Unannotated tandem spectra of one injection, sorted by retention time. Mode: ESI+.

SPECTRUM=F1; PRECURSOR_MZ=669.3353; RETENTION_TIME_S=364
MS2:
149.0597|0.09
337.1060|0.28
338.1106|0.12
353.0806|0.23
353.1602|0.06
353.1999|0.12
355.1736|0.06
355.2170|0.27
371.2157|0.09
373.2288|1.00
374.2304|0.20
391.2386|0.28
392.2425|0.09
669.3383|0.21

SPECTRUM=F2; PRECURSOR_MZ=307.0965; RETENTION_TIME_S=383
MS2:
105.0342|1.00
106.0374|0.08
109.0296|0.06
123.0437|0.07
123.0829|0.05
149.0152|0.06
149.0595|0.05
163.0762|0.59
165.0927|0.73
179.1084|0.05
193.1243|0.12
197.0154|0.04

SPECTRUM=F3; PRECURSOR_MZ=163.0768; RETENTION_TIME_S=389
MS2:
77.0406|0.23
78.0447|0.02
81.0347|0.04
95.0508|0.11
96.0542|0.01
105.0348|1.00
105.0706|0.02
106.0381|0.07
107.0595|0.01
163.0744|0.02

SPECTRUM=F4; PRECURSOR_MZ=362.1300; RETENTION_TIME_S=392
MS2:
77.0417|0.01
105.0346|1.00
106.0378|0.07
160.9913|0.04
163.0765|0.71
164.0795|0.06
165.0858|0.01
179.0053|0.03
197.0146|0.05
215.0246|0.08

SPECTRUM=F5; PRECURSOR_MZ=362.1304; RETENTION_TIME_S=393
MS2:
97.0662|0.02
105.0348|1.00
106.0377|0.05
163.0764|0.72
164.0802|0.08
179.0029|0.02
197.0141|0.08
215.0229|0.04
245.0758|0.02

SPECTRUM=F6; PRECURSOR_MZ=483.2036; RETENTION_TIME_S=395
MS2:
99.0434|0.06
105.0344|0.07
121.0633|0.09
163.0756|0.11
181.0833|0.12
197.0093|0.06
215.0221|0.08
223.1014|0.11
233.0780|0.13
365.1377|0.06
405.1625|0.07
461.1870|0.07
481.2256|0.10
483.2026|1.00

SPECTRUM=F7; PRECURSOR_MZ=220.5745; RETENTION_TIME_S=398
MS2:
77.0399|0.09
93.0045|0.05
105.0347|1.00
106.0384|0.05
147.9827|0.10
160.9922|0.45
162.9879|0.05
165.9944|0.10
179.0021|0.52
184.0057|0.15
197.0134|0.63
202.0182|0.07
215.0244|0.62

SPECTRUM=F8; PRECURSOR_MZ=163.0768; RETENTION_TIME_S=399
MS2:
77.0400|0.23
81.0345|0.02
95.0505|0.11
105.0349|1.00
106.0378|0.04
163.0753|0.01

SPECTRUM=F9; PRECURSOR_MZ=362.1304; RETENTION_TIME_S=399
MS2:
77.0396|0.02
105.0347|1.00
106.0380|0.07
160.9920|0.06
163.0766|0.73
164.0799|0.07
179.0031|0.09
197.0133|0.11
215.0244|0.09
243.1013|0.01

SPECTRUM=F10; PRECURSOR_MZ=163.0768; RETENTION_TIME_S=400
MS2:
77.0401|0.29
78.0437|0.02
81.0355|0.02
95.0503|0.12
105.0350|1.00
106.0386|0.05
163.0776|0.01

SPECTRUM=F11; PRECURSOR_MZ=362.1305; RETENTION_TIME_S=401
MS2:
77.0401|0.01
105.0347|1.00
106.0381|0.06
160.9923|0.06
163.0768|0.70
164.0801|0.07
179.0031|0.09
197.0137|0.10
215.0247|0.10
243.1007|0.02

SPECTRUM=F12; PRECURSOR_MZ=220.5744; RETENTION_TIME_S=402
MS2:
77.0399|0.15
105.0344|1.00
106.0369|0.09
117.0000|0.04
147.9829|0.06
160.9919|0.38
165.9944|0.14
179.0034|0.44
180.0057|0.04
184.0070|0.09
197.0139|0.68
202.0158|0.06
215.0246|0.60
216.0264|0.06

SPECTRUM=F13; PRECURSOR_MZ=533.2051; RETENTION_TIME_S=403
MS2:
105.0348|0.84
163.0766|1.00
164.0803|0.10
195.0891|0.10
197.0139|0.10
215.0242|0.11
301.1109|0.24
362.1300|0.47
381.1040|0.21
399.1150|0.49
400.1181|0.12
503.1418|0.89
504.1447|0.30
521.1522|0.25

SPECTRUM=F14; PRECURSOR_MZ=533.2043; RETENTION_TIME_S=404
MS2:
105.0347|0.88
163.0767|1.00
164.0800|0.11
195.0888|0.13
215.0245|0.12
301.1111|0.22
319.0514|0.11
362.1295|0.46
381.1037|0.22
399.1146|0.51
400.1182|0.14
503.1414|0.85
504.1450|0.28
521.1519|0.30

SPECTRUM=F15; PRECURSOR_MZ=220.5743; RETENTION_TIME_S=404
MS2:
77.0403|0.10
95.0497|0.10
105.0345|1.00
106.0381|0.04
147.9860|0.04
149.9877|0.04
160.9927|0.36
165.9948|0.10
179.0023|0.42
184.0055|0.09
197.0141|0.54
198.0180|0.04
202.0139|0.06
215.0245|0.48

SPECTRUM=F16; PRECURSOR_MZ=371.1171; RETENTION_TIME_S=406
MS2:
105.0342|1.00
106.0386|0.05
109.1036|0.03
121.1016|0.04
123.0814|0.04
123.1162|0.04
163.0767|0.35
179.0027|0.05
181.0850|0.05
197.0153|0.04
208.0057|0.03
237.0054|0.03
293.0347|0.05

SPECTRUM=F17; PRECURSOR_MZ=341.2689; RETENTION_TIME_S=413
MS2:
105.0345|1.00
106.0384|0.03
163.0766|0.68
164.0793|0.04
341.2686|0.70

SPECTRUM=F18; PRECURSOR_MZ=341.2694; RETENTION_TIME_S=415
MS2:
77.0398|0.01
95.0864|0.01
105.0345|0.93
106.0381|0.04
109.1013|0.02
123.0414|0.01
123.0831|0.02
157.0191|0.01
163.0770|0.51
164.0798|0.03
251.0784|0.02
341.2691|1.00

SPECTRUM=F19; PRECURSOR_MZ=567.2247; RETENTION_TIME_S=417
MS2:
123.0430|0.01
123.0815|0.01
233.0811|0.03
243.1002|0.01
347.1125|0.21
348.1166|0.04
349.1122|0.01
365.1393|0.01
375.1418|0.01
445.1861|0.17
446.1909|0.04
505.2827|0.01
564.4094|0.02
567.2238|1.00

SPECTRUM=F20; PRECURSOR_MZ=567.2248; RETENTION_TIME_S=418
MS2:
89.0604|0.01
123.0433|0.02
133.0894|0.02
233.0788|0.04
337.1090|0.01
347.1129|0.25
348.1160|0.06
445.1869|0.14
446.1899|0.04
563.8633|0.01
564.3730|0.02
564.4083|0.02
565.3062|0.01
567.2238|1.00

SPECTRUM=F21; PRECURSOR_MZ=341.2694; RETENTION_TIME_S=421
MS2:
105.0350|0.33
106.0376|0.01
121.0643|0.01
123.1189|0.01
163.0767|0.33
164.0790|0.02
181.0862|0.01
209.0817|0.03
341.2688|1.00

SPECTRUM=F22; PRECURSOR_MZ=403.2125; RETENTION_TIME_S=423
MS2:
105.0349|0.20
115.9654|0.02
123.0423|0.03
139.0524|0.03
147.0819|0.02
163.0762|0.22
233.0701|0.03
251.0829|0.04
277.1000|0.03
372.2193|0.05
372.7205|0.03
401.1804|0.03
401.2416|0.18
403.2125|1.00

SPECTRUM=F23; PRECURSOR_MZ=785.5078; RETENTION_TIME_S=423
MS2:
123.0416|0.01
133.0869|0.01
177.1136|0.01
195.0985|0.01
781.5339|0.01
782.5410|0.02
783.5378|0.01
785.5089|1.00

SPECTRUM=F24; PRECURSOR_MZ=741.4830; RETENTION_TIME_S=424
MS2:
89.0615|0.01
133.0887|0.01
177.1141|0.01
403.2076|0.01
737.5096|0.01
738.5172|0.02
739.5032|0.01
741.4828|1.00

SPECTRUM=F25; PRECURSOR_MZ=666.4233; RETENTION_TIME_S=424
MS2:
89.0621|0.01
133.0873|0.02
184.0747|0.14
365.1399|0.01
663.4713|1.00
664.4745|0.44
666.4218|0.19

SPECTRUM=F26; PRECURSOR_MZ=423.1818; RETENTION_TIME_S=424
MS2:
89.0611|0.02
105.0344|0.03
133.0861|0.01
157.0178|0.01
163.0773|0.02
189.0477|0.01
233.0709|0.01
251.0811|0.01
301.1442|0.37
302.1497|0.06
353.2054|0.02
371.2116|0.02
420.2887|0.01
423.1812|1.00

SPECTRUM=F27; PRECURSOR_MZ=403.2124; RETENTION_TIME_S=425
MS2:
97.0655|0.04
105.0346|0.63
106.0380|0.04
145.0192|0.04
163.0766|0.62
164.0789|0.05
189.0462|0.04
207.0578|0.04
251.0816|0.07
277.0991|0.05
400.3155|0.16
401.2379|0.10
401.3162|0.07
403.2126|1.00

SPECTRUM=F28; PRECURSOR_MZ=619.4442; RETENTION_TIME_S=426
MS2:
289.9465|0.02
331.9582|0.02
351.9624|0.02
393.9736|0.05
413.9799|0.03
415.9763|0.03
455.9908|0.04
475.9968|0.04
477.9945|0.09
540.0106|0.23
541.0136|0.02
558.0198|0.06
617.4306|0.02
619.4446|1.00

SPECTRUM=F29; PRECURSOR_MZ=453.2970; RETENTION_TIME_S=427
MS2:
89.0606|0.12
133.0876|0.09
177.1150|0.03
207.0533|0.06
209.0770|0.04
233.0690|0.07
251.0827|0.06
277.0954|0.04
428.2685|0.04
428.7850|0.03
450.2891|0.51
450.7907|0.30
451.2876|0.08
453.2970|1.00

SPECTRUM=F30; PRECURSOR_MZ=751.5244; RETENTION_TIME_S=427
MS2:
751.5239|1.00

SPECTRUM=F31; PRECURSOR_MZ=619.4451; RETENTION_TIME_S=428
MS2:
289.9456|0.01
331.9561|0.01
351.9631|0.01
393.9745|0.02
413.9796|0.01
415.9751|0.01
455.9926|0.02
475.9980|0.02
477.9936|0.04
540.0100|0.09
541.0151|0.01
558.0213|0.03
617.4246|0.01
619.4443|1.00

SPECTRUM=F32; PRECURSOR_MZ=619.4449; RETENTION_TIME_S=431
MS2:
331.9565|0.01
351.9644|0.01
393.9749|0.01
413.9818|0.01
415.9782|0.01
455.9912|0.01
475.9998|0.01
477.9937|0.02
540.0106|0.05
558.0222|0.02
619.4450|1.00

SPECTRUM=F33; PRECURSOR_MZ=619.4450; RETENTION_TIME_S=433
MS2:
393.9736|0.01
413.9807|0.01
415.9753|0.01
455.9909|0.01
475.9984|0.01
477.9931|0.02
540.0103|0.05
558.0204|0.01
619.4448|1.00

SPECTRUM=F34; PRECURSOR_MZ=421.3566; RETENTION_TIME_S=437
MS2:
71.0870|0.15
85.1029|0.27
89.0613|1.00
90.0626|0.09
99.1181|0.07
123.0437|0.07
133.0878|0.85
134.0905|0.07
177.1151|0.11
195.1221|0.07
239.1512|0.18
379.1646|0.12
397.1701|0.07
415.1846|0.14

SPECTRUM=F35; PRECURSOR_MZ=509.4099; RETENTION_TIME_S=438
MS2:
71.0868|0.14
85.1033|0.16
87.0450|0.14
89.0608|1.00
90.0636|0.10
132.1034|0.08
133.0875|0.96
134.0903|0.10
177.1132|0.32
195.0917|0.07
415.1880|0.20
433.2005|0.28
451.2174|0.07
489.2286|0.13

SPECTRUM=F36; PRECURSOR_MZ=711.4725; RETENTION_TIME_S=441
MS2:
355.2857|0.01
707.4996|0.03
708.5015|0.17
709.5028|0.05
711.4717|1.00

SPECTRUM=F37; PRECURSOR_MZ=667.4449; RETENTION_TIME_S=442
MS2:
123.0432|0.01
133.0865|0.01
355.2859|0.01
663.4695|0.02
664.4741|0.22
665.4777|0.07
667.4453|1.00

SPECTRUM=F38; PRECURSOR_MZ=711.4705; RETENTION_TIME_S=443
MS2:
89.0621|0.01
121.0630|0.01
123.0444|0.01
133.0861|0.02
177.1137|0.01
329.1618|0.01
355.2814|0.02
365.1353|0.01
385.1793|0.01
528.3280|0.02
707.4950|0.04
708.5016|0.30
709.5066|0.08
711.4711|1.00

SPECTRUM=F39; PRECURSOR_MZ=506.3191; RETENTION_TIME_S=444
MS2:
89.0608|0.04
121.0661|0.05
133.0883|0.05
233.1929|0.03
363.1800|0.04
407.2069|0.08
433.1993|0.03
451.2348|0.09
495.2599|0.05
503.3106|0.14
503.3864|0.04
503.8124|0.08
504.3243|0.07
506.3182|1.00

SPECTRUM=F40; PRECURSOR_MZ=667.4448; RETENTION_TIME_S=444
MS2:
133.0863|0.01
177.1136|0.01
337.1045|0.01
355.2853|0.02
356.2877|0.01
365.1422|0.01
484.3071|0.01
547.3644|0.01
607.3901|0.01
663.4683|0.03
664.4758|0.20
665.3961|0.01
665.4776|0.07
667.4445|1.00

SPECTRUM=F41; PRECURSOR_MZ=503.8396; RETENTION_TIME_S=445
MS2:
121.0656|0.02
233.1917|0.02
363.1801|0.02
379.1657|0.03
397.1743|0.04
407.2100|0.03
415.1859|0.10
416.1895|0.02
433.1971|0.09
434.2010|0.02
451.2121|0.04
474.2870|0.02
495.2574|0.02
501.3805|1.00

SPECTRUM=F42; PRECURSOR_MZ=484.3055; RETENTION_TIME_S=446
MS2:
89.0608|0.12
121.0661|0.12
133.0868|0.13
233.1935|0.06
277.2177|0.04
283.1768|0.06
363.1833|0.06
407.2034|0.06
451.2329|0.07
452.2733|0.04
481.2950|0.20
481.7975|0.16
482.3075|0.07
484.3048|1.00

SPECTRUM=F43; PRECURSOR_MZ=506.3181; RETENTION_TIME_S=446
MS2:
89.0614|0.13
133.0870|0.15
177.1161|0.08
407.2110|0.12
415.1884|0.09
433.2009|0.10
434.1988|0.09
451.2192|0.08
503.3295|0.17
503.3861|0.37
503.8129|0.22
504.3311|0.23
504.3781|0.07
506.3172|1.00

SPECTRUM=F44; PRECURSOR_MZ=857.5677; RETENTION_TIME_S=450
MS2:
233.1934|0.01
277.2181|0.01
278.2227|0.01
853.5947|0.01
854.5972|0.02
857.5668|1.00

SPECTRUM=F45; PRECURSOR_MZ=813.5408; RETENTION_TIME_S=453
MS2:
123.0428|0.01
233.1926|0.01
278.2220|0.01
809.5650|0.01
810.5681|0.02
813.5405|1.00

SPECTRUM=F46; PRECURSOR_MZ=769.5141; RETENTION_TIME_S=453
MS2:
765.5443|0.01
766.5449|0.03
767.5051|0.01
767.5502|0.01
769.5140|1.00

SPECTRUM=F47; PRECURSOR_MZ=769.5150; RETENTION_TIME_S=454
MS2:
765.5421|0.01
766.5427|0.02
767.5479|0.01
769.5148|1.00

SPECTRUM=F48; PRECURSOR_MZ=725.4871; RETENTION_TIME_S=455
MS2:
722.5165|0.04
723.5179|0.01
725.4876|1.00

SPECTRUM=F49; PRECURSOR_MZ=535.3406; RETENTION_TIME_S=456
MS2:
121.0661|0.04
165.0924|0.02
233.1896|0.03
277.2173|0.02
363.1841|0.03
407.2082|0.04
451.2350|0.05
495.2588|0.03
532.3325|0.07
532.3947|0.20
532.8299|0.04
533.3344|0.03
533.3996|0.06
535.3386|1.00

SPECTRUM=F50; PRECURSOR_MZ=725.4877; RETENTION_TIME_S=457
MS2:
123.0421|0.01
722.5144|0.03
725.4880|1.00

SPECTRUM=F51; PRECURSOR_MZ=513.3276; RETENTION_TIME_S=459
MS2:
121.0660|0.04
123.0436|0.05
137.0589|0.04
181.0874|0.03
233.1904|0.04
277.2191|0.02
363.1805|0.02
407.2126|0.07
451.2359|0.06
495.2641|0.03
510.3221|0.09
510.8209|0.05
511.3205|0.03
513.3260|1.00

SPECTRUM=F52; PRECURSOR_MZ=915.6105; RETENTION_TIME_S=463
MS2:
165.0926|0.01
233.1929|0.01
277.2188|0.01
911.6506|0.01
912.6589|0.01
915.6103|1.00

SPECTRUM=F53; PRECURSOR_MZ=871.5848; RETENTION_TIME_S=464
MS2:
233.1911|0.01
234.1947|0.01
277.2197|0.01
278.2215|0.01
871.5845|1.00

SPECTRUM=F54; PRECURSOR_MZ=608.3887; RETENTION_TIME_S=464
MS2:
163.0747|0.05
195.0999|0.04
197.0798|0.03
237.1103|0.03
255.1217|0.03
295.1194|0.03
337.1071|0.04
407.2132|0.05
451.2361|0.07
605.3864|0.04
605.4501|0.05
605.8801|0.05
606.3757|0.04
608.3882|1.00

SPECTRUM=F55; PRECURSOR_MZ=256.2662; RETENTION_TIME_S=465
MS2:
69.0727|0.04
88.0776|0.08
97.1029|0.02
102.0938|0.11
116.1079|0.05
123.0826|0.02
137.0983|0.04
213.0398|0.03
254.1416|0.02
256.2653|1.00

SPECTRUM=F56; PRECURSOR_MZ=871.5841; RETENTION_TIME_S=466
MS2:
123.0433|0.01
233.1915|0.01
277.2196|0.01
278.2229|0.01
868.5269|0.01
868.6149|0.01
871.5842|1.00

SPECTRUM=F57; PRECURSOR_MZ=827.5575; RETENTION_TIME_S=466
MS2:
233.1914|0.01
277.2198|0.01
827.5575|1.00

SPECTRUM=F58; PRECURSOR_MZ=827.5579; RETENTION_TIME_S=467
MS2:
123.0437|0.01
277.2188|0.01
827.5573|1.00

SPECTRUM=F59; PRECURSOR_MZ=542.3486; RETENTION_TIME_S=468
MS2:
121.0663|0.07
123.0423|0.03
147.0817|0.02
165.0922|0.03
233.1925|0.03
277.2196|0.02
363.1783|0.02
407.2084|0.05
451.2350|0.06
495.2637|0.02
539.2911|0.02
539.3420|0.05
539.8428|0.05
542.3482|1.00

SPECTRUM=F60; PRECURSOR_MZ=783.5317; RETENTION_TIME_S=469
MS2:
123.0424|0.01
137.0576|0.01
277.2169|0.01
780.5595|0.01
781.4678|0.01
783.5313|1.00

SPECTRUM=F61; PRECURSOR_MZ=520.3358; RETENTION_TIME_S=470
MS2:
93.0719|0.03
121.0662|0.11
147.0811|0.02
165.0923|0.04
233.1922|0.03
277.2161|0.02
363.1800|0.03
407.2078|0.06
451.2349|0.07
495.2614|0.04
517.3213|0.08
517.3974|0.02
517.8226|0.04
520.3345|1.00

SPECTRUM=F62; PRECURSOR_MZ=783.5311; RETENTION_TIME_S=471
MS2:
123.0443|0.01
137.0574|0.01
184.0756|0.01
197.0785|0.01
251.1261|0.01
255.1170|0.01
277.2206|0.01
780.4604|0.01
781.4741|0.02
783.5320|1.00

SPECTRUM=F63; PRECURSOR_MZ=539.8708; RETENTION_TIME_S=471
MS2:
87.0455|0.34
121.0659|1.00
123.0433|0.56
149.0979|0.38
181.0873|0.53
221.1158|0.35
233.1909|0.55
277.2210|0.59
279.1625|0.35
281.1369|0.37
363.1787|0.38
407.2062|0.81
451.2323|0.88
495.2615|0.51

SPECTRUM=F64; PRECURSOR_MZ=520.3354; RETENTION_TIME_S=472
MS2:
121.0673|0.04
147.0828|0.02
165.0915|0.02
233.1917|0.02
277.2214|0.02
363.1844|0.03
407.2111|0.07
451.2360|0.05
495.2570|0.03
517.3270|0.05
517.4041|0.02
517.8252|0.04
518.3328|0.03
520.3347|1.00

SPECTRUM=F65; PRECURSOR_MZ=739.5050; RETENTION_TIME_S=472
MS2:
123.0435|0.01
209.0812|0.01
736.5361|0.01
737.4994|0.01
739.5041|1.00

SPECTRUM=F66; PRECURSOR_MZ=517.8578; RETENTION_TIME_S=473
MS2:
121.0670|0.12
123.0430|0.09
137.0591|0.07
147.0815|0.09
165.0906|0.08
181.0845|0.06
223.0972|0.06
233.1940|0.08
277.2205|0.07
363.1812|0.08
407.2106|0.20
451.2313|0.13
495.2632|0.15
515.3952|1.00

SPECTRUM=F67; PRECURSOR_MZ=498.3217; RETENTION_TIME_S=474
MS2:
121.0664|0.07
123.0428|0.05
165.0912|0.03
181.0859|0.03
209.0846|0.03
223.0964|0.03
363.1834|0.03
407.2094|0.04
451.2328|0.04
495.2604|0.06
495.3148|0.06
495.8125|0.07
496.3155|0.04
498.3207|1.00

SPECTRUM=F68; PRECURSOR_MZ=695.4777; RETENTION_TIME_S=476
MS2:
123.0434|0.01
137.0592|0.01
153.0204|0.01
179.0710|0.01
195.1035|0.01
197.0804|0.01
209.0815|0.01
237.1085|0.01
253.1111|0.01
365.1396|0.01
633.4020|0.01
635.4179|0.01
693.4319|0.02
695.4780|1.00

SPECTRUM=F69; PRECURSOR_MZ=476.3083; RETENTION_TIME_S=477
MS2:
111.0808|0.10
121.0647|0.20
123.0450|0.20
123.0819|0.15
137.0589|0.09
181.0851|0.09
197.0824|0.15
237.1092|0.08
363.1785|0.08
451.2371|0.12
473.3009|0.26
473.7993|0.19
474.3085|0.11
476.3092|1.00

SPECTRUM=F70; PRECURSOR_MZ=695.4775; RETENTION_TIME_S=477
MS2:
123.0421|0.03
135.0777|0.01
137.0589|0.03
181.0844|0.01
197.0805|0.02
237.1109|0.02
267.1317|0.02
269.1396|0.02
271.1172|0.02
365.1470|0.02
633.3998|0.01
692.5069|0.02
693.4287|0.04
695.4764|1.00

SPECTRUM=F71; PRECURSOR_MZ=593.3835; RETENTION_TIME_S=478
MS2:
121.0660|0.04
233.1925|0.04
277.2213|0.03
337.1088|0.03
407.2083|0.04
411.3669|0.32
412.3696|0.08
451.2342|0.05
495.2594|0.03
590.3726|0.04
590.4363|0.10
590.8810|0.02
591.4362|0.04
593.3823|1.00

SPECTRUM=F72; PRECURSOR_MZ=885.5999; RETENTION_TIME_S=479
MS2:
181.0862|0.01
209.0804|0.01
233.1952|0.01
277.2169|0.01
278.2187|0.01
885.6001|1.00

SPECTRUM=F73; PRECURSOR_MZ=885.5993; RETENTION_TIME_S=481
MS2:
123.0433|0.02
133.0888|0.01
137.0618|0.01
209.0807|0.01
209.1188|0.01
211.0980|0.01
277.2181|0.01
278.2235|0.01
293.2170|0.01
295.1516|0.01
882.5088|0.01
882.6423|0.01
883.6305|0.01
885.6005|1.00

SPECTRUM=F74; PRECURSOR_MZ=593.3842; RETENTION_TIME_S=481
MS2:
121.0653|0.06
123.0430|0.08
197.0847|0.06
237.1105|0.05
277.1799|0.05
337.1086|0.06
407.2043|0.07
411.3676|0.73
412.3714|0.21
413.3755|0.05
451.2356|0.05
495.2581|0.07
590.4432|0.10
593.3853|1.00

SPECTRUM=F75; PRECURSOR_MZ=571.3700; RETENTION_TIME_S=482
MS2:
123.0427|0.04
137.0599|0.03
193.0881|0.03
209.0818|0.02
233.1942|0.04
237.1143|0.03
255.1271|0.02
363.1813|0.03
407.2067|0.05
451.2349|0.07
495.2569|0.05
568.3649|0.04
569.4106|0.04
571.3692|1.00

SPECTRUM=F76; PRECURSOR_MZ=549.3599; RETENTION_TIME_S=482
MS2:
121.0670|0.05
147.0836|0.03
165.0927|0.03
209.0804|0.02
233.1922|0.04
277.2207|0.02
407.2090|0.07
451.2337|0.06
495.2607|0.04
546.3536|0.04
546.4109|0.03
546.8466|0.04
547.3538|0.04
549.3567|1.00

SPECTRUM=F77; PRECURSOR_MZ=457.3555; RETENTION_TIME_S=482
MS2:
109.1035|0.05
121.0645|0.05
123.0427|0.10
123.0810|0.05
137.0583|0.11
164.0812|0.04
181.0884|0.06
197.0786|0.09
209.0794|0.04
255.1213|0.11
269.1431|0.04
421.3561|0.05
455.3637|0.05
457.3542|1.00

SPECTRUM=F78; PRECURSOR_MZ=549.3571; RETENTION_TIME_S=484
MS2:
121.0671|0.04
123.0420|0.03
123.0819|0.03
147.0816|0.04
181.0871|0.03
209.0814|0.02
233.1938|0.05
363.1806|0.04
407.2061|0.04
451.2349|0.08
495.2585|0.04
546.4084|0.03
546.8514|0.03
549.3544|1.00

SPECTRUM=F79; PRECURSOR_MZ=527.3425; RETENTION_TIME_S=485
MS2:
121.0650|0.05
123.0428|0.03
137.0596|0.03
181.0866|0.03
195.1013|0.03
233.1922|0.04
363.1787|0.04
407.2074|0.04
451.2325|0.06
495.2616|0.04
524.3313|0.04
524.8330|0.03
525.3822|0.03
527.3425|1.00

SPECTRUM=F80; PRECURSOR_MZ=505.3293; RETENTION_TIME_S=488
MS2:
121.0672|0.10
123.0816|0.04
147.0799|0.04
211.0961|0.03
363.1822|0.04
407.2119|0.04
451.2342|0.07
452.2401|0.04
502.3156|0.06
502.3590|0.03
502.8219|0.04
503.3280|0.04
503.3701|0.07
505.3294|1.00

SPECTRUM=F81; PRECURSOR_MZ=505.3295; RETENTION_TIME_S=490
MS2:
123.0426|0.06
123.0839|0.07
137.0589|0.05
139.0743|0.07
145.1017|0.05
193.0888|0.05
209.0824|0.08
237.1119|0.07
407.2080|0.05
451.2352|0.13
503.3340|0.05
503.3803|0.05
503.4442|0.05
505.3281|1.00

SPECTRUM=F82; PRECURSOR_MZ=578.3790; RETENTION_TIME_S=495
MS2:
123.0440|0.06
137.0578|0.03
181.0844|0.04
193.0849|0.04
195.0983|0.04
233.1899|0.06
337.1103|0.06
407.2073|0.04
451.2338|0.05
495.2627|0.03
539.2941|0.04
575.3650|0.04
575.4134|0.08
578.3785|1.00

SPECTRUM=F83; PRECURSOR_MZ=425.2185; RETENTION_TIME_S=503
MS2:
83.0853|0.33
123.0438|0.70
123.0810|0.44
133.1016|0.35
137.0590|0.38
139.0787|0.40
179.1059|0.56
181.0864|0.56
195.1015|0.48
223.0923|0.48
237.1102|1.00
331.2133|0.37
351.1777|0.38
423.2013|0.54

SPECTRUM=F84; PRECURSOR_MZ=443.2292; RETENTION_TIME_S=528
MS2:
109.1031|0.06
123.0441|0.07
123.1171|0.03
135.1183|0.06
137.1346|0.04
149.0991|0.04
149.1352|0.04
189.1654|0.05
191.1812|0.05
233.1913|0.04
235.1700|0.06
287.2388|0.08
423.3673|0.03
441.3770|1.00

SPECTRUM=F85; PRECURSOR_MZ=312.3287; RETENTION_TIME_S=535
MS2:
60.0478|0.10
102.0949|0.03
105.0339|0.05
116.1109|0.03
121.0611|0.03
123.0420|0.05
130.1250|0.06
149.0598|0.06
181.0821|0.09
183.0662|0.04
284.2976|0.03
310.3122|0.33
312.3279|1.00

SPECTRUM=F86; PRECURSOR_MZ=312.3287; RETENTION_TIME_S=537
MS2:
60.0491|0.05
71.0885|0.05
72.0824|0.04
105.0352|0.10
107.0855|0.04
121.0641|0.07
123.0442|0.05
123.0801|0.04
149.0611|0.20
181.0864|0.11
284.3036|0.04
310.3142|0.50
312.3289|1.00

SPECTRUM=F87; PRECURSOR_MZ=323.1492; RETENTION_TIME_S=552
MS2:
86.0969|0.38
123.0822|0.49
127.0762|0.32
165.0527|0.27
181.0863|0.24
183.0640|0.24
209.0796|0.40
235.1035|0.23
251.1259|0.33
256.2659|0.32
321.1298|0.24
323.1499|1.00

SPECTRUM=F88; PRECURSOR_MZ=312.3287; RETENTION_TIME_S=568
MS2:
95.0869|0.05
105.0343|0.06
109.1024|0.06
111.0437|0.06
121.0615|0.04
123.0435|0.06
123.0801|0.04
149.0607|0.11
181.0861|0.15
253.1409|0.05
255.1184|0.04
256.2642|0.04
310.3142|0.14
312.3289|1.00

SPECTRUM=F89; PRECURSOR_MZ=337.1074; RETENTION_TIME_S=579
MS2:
83.0858|0.39
95.0856|0.38
109.1018|0.29
111.0817|0.36
123.0417|0.35
123.0803|0.50
183.0647|0.29
209.0804|0.38
249.1154|0.42
277.1400|0.39
277.1758|0.29
284.3009|0.29
335.2191|0.48
337.1061|1.00

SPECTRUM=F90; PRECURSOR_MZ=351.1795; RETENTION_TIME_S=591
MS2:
86.0971|0.76
123.0411|0.58
123.0818|0.66
181.0858|0.38
191.0672|0.36
193.0849|0.51
209.0808|0.41
223.0960|0.62
235.1308|0.39
277.1439|0.37
284.2985|0.83
349.1676|0.72
349.2002|0.58
351.1784|1.00

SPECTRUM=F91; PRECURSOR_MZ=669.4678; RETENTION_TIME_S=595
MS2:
123.0425|0.04
137.0581|0.03
173.1546|0.04
181.0853|0.07
197.0787|0.04
221.1164|0.04
223.0940|0.04
235.1331|0.04
237.1099|0.04
253.1082|0.04
255.1223|0.05
329.1635|0.04
667.4001|0.04
669.4682|1.00

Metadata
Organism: Homo sapiens
Acquired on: maXis
Material: infant stool
Method: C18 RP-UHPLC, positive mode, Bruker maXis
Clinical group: preterm infant
Dataset: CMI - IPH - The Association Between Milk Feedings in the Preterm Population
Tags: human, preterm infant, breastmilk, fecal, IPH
